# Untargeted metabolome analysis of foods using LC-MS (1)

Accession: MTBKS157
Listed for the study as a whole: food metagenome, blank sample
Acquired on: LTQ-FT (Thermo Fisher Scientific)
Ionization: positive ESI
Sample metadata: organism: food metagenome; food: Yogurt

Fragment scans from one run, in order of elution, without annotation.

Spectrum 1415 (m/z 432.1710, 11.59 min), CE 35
144.9254 7
162.8462 28
271.1254 4
288.8495 3
324.1897 6
324.9092 92
342.9017 100

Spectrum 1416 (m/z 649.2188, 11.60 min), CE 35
486.9193 100

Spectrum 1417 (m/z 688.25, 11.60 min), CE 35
305.2259 5
347.2294 24
365.1819 33
407.3570 5
437.3678 9
467.3129 4
497.1716 3
509.2518 23
527.2780 86
569.0934 6
589.9450 3
629.3419 100
659.1732 5
671.3372 26

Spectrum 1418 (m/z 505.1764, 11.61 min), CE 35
271.2061 6
289.2143 4
307.1413 7
324.9386 84
343.0419 10
432.0134 3
450.4425 6
468.6825 7
486.8568 100

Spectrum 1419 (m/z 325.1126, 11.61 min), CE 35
162.9472 19
212.1413 3
268.1392 100
269.2314 24
271.0039 4
289.0703 5
306.9025 5

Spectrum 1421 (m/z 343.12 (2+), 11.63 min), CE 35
162.8526 22
305.4614 3
306.8863 7
323.7447 3
324.4323 16
325.1042 100

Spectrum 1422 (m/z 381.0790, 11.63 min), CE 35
338.1894 100
363.0840 31

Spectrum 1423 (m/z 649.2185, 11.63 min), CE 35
324.9233 100
603.9088 96
606.3835 88

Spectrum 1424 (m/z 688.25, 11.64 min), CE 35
305.1733 16
347.0170 16
362.7325 3
365.1512 28
437.1140 8
461.2033 4
467.3312 5
509.4190 35
527.2795 85
599.3843 3
629.4260 100
670.9453 12
671.6247 22

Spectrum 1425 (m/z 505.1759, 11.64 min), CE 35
325.0009 100
342.8754 5
431.2138 4
485.6946 4
486.9393 81

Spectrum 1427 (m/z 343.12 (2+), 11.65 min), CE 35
162.9398 18
180.9990 6
292.6456 5
324.9977 100

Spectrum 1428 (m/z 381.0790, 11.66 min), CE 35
321.0103 58
361.9570 48
362.8205 100

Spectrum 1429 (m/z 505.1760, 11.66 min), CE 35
163.1402 5
324.8839 100
486.4538 32
487.1114 40

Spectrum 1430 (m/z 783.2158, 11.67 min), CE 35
331.3863 64
493.5297 100
533.1317 32
536.3538 44
583.6502 39
633.1014 31

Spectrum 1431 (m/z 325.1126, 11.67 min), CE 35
126.8352 4
162.8905 44
268.1666 100
269.2553 14
306.8654 7

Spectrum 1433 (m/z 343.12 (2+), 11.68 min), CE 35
162.8646 15
180.7274 8
306.6942 7
324.3990 30
325.0497 100

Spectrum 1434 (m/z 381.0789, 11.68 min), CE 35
321.2673 100

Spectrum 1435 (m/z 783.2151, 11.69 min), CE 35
566.1150 100

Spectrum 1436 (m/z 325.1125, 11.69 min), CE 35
126.9261 4
144.9225 10
162.9509 44
212.1622 4
268.1100 100
269.1985 26
270.8816 5
288.9012 6
306.3000 4
307.0215 8
315.6999 5

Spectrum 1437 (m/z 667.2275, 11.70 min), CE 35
488.9479 100

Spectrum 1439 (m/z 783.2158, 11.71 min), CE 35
782.6698 100

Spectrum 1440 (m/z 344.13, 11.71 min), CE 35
307.9756 19
326.0681 100

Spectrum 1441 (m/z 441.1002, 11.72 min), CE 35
240.1886 79
258.1274 96
312.1399 95
422.6039 100

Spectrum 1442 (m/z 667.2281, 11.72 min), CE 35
488.7623 70
650.9760 100
651.6450 70

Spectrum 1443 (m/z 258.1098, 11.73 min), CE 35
104.0160 70
104.9907 100
241.2298 3

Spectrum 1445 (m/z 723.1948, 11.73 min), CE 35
381.1058 100
410.3987 3
619.6584 6

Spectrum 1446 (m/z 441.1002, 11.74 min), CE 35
269.2263 70
287.1270 100
306.3102 37
342.8649 70
386.8167 23
422.3177 64
423.3721 23

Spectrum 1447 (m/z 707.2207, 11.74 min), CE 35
365.2852 100
646.7977 5

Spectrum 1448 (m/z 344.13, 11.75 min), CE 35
134.0847 94
162.9066 23
271.2302 100
325.8364 91

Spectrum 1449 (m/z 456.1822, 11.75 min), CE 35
276.2916 97
324.8399 32
336.6388 83
396.8765 100

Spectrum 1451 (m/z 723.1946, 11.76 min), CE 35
381.1174 100
419.4537 4
583.5875 8

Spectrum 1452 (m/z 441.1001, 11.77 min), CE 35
162.9330 3
278.9278 3
324.8496 34
342.3457 7
343.0060 100
422.9142 13

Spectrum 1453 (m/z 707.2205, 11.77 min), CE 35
365.1392 100

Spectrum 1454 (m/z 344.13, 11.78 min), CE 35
162.9180 6
164.0242 13
180.9468 5
215.2393 6
325.7080 100
326.3423 8

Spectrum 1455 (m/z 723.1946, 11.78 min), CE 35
381.2122 100
581.7509 26
583.4733 12
637.2963 23
663.4586 11

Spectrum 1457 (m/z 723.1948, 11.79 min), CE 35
381.1226 100
617.5886 4

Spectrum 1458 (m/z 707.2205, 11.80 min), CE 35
365.1492 100
646.4394 4

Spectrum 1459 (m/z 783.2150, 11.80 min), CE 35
587.0396 71
748.3549 100

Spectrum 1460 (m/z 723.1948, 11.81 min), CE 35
381.1989 100
530.8486 9
604.0079 8
664.4293 7

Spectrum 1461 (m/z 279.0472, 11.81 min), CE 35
169.1165 49
236.2945 100
251.1785 41
261.0513 34

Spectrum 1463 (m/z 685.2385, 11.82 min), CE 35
306.6653 5
324.3108 7
324.9579 32
343.0158 85
451.0032 4
486.7908 26
487.3948 6
504.9570 26
648.9389 50
666.8885 100

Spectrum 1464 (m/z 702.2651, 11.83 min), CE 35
358.5994 31
360.2167 82
420.6193 100
469.0610 57

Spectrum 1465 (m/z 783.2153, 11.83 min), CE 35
435.3210 26
566.5352 78
765.5988 100

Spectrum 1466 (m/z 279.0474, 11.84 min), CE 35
260.3210 9
261.0002 100

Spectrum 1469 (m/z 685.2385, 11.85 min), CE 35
324.9867 37
342.9322 79
486.4346 9
487.0934 32
504.8689 30
648.8135 34
649.6425 4
666.3770 12
667.0853 100

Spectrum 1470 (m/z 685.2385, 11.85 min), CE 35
324.8703 22
342.9069 65
486.8102 13
504.4641 5
505.0711 16
648.8906 30
666.8820 100

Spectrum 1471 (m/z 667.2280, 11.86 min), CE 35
324.0419 34
324.9312 33
487.1433 100
497.4015 16
505.3311 19
620.4988 8
649.1677 97

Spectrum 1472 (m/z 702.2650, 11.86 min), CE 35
324.1716 27
368.2878 60
419.3826 21
530.6550 73
597.5782 82
615.0140 100

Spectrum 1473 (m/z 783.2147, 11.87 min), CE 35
606.4117 31
621.7347 74
748.4761 100

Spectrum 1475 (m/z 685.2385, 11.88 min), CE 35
324.9762 32
342.9185 73
486.1345 8
486.9199 23
504.8225 27
648.7876 35
666.9976 100

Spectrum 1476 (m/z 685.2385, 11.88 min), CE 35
307.0333 5
324.8415 28
342.3942 9
343.1125 60
468.7575 3
486.8995 11
504.8060 36
630.9999 3
648.8812 28
666.2120 10
667.0745 100

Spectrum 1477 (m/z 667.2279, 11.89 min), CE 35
324.1877 7
325.0222 61
342.9881 26
366.3888 9
433.0203 6
468.7270 10
486.7930 68
504.9871 35
612.6346 6
648.8654 100

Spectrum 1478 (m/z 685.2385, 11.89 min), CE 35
325.9455 5
327.1434 23
343.3493 19
345.1991 12
489.2263 21
504.8894 8
506.7052 68
543.3148 19
641.6049 39
650.5503 17
651.2210 84
668.9547 100

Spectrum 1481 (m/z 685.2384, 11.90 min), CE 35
324.9014 24
342.9167 62
486.8492 17
504.4242 4
505.0266 14
648.4208 6
649.0336 23
666.8699 100

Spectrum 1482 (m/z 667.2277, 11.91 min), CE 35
324.8886 51
343.0622 24
450.8566 4
486.8023 45
505.0317 25
543.2670 3
648.8901 100

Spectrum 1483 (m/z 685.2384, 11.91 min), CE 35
324.7791 51
325.8947 66
344.8748 36
489.1463 25
506.9803 21
560.5920 19
640.0601 31
651.1211 44
669.0841 100

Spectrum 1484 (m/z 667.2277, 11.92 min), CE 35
326.0240 62
465.1367 30
504.6641 51
505.2711 11
546.2243 27
649.2582 100
650.1262 38

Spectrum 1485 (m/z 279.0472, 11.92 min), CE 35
260.9142 100

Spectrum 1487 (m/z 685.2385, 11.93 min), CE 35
326.9373 100
342.9819 67
395.7425 49
489.2029 53
651.0212 92
668.7680 88

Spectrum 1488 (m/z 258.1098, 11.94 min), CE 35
103.9235 100

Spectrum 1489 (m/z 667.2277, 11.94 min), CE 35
325.0057 26
349.1475 27
447.4003 27
487.4760 79
526.8520 44
527.8984 35
548.3023 45
608.3908 77
650.1978 100

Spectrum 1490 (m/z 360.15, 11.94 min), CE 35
126.9565 4
171.9175 10
271.1222 4
289.0203 8
306.8061 7
325.0067 83
342.8923 100

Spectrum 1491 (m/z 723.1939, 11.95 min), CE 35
280.2733 100
320.9672 56
392.2802 95
544.1758 68
626.5143 57

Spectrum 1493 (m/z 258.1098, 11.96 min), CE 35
103.9671 100

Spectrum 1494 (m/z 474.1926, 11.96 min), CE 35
378.1325 37
456.4930 100

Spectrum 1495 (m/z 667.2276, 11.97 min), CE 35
307.8309 5
325.0972 75
342.1513 7
343.1084 16
344.3307 7
367.1707 7
404.0195 13
487.9089 73
506.1517 20
525.1731 3
548.2815 4
631.3227 8
649.0014 39
649.8796 100

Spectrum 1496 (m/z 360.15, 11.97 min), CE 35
229.7538 25
271.0831 15
305.7467 7
306.8400 35
324.9638 15
343.0778 100

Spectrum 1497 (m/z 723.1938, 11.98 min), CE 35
383.4210 58
680.6861 100
700.4108 49

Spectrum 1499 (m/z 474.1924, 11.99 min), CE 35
438.1068 44
445.0977 100

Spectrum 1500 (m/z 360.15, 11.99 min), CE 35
198.0369 11
324.7881 78
341.2284 8
342.7811 100
354.0544 24

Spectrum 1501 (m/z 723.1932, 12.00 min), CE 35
223.8728 11
381.1733 36
382.1169 10
382.9949 100
537.3995 13
553.5817 21
627.4544 9
669.3969 9

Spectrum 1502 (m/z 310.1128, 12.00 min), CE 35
274.1523 37
292.0300 100

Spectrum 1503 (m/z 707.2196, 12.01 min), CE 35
365.1956 100
366.1859 30

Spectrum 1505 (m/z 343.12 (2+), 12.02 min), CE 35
162.8900 12
180.6001 4
306.8708 3
324.9105 100
